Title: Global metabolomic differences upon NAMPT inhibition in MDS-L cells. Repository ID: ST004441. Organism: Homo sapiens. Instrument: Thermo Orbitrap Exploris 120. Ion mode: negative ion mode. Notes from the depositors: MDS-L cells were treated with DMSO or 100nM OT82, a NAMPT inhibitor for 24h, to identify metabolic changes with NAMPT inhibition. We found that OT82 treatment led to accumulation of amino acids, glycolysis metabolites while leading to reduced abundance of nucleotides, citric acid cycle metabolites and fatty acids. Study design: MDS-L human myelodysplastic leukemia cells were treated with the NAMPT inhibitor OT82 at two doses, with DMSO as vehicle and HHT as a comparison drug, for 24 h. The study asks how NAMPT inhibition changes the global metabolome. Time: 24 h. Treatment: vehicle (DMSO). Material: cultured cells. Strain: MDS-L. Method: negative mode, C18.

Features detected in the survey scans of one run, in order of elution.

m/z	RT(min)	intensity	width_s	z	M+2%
445.239	3.66	4.2e4	13	-	-
416.704	3.66	3.7e4	3	-	-
501.110	3.66	3.5e4	3	-	-
160.868	3.67	6.1e4	9	-	-
88.012	3.67	3.0e4	2	-	-
235.820	3.67	3.0e4	1	-	-
342.178	3.67	7.1e4	7	-	-
116.963	3.67	5.6e4	6	-	-
202.958	3.67	4.7e4	2	-	-
116.959	3.67	3.7e4	8	-	-
114.949	3.68	3.7e5	14	-	-
160.938	3.68	3.6e5	14	-	-
419.151	3.68	1.5e5	18	-	-
338.761	3.68	8.7e4	6	-	-
94.925	3.68	7.0e4	1	-	-
317.779	3.68	6.8e4	7	-	-
116.948	3.68	5.7e4	10	-	-
227.074	3.68	5.4e4	9	-	-
110.976	3.68	5.1e4	5	-	-
177.913	3.68	4.8e4	2	-	-
310.283	3.68	4.4e4	1	-	-
135.971	3.68	4.4e4	4	-	-
339.761	3.68	3.7e4	3	-	-
303.108	3.68	3.7e4	1	-	-
221.067	3.68	3.6e4	1	-	-
112.955	3.68	1.3e5	10	-	-
116.910	3.68	5.9e4	11	-	-
182.989	3.68	3.8e4	4	-	-
343.177	3.68	3.5e4	3	-	-
116.897	3.68	3.3e4	6	-	-
145.039	3.68	2.8e4	1	-	-
120.032	3.69	1.8e5	31	-	-
152.002	3.69	4.4e4	6	-	-
236.817	3.69	4.3e4	5	-	-
145.027	3.69	3.7e4	4	-	-
135.945	3.69	3.1e4	2	-	-
421.148	3.69	7.1e4	5	-	-
219.852	3.69	3.6e4	10	-	-
257.139	3.69	3.0e4	2	-	-
316.779	3.69	1.9e5	8	-	-
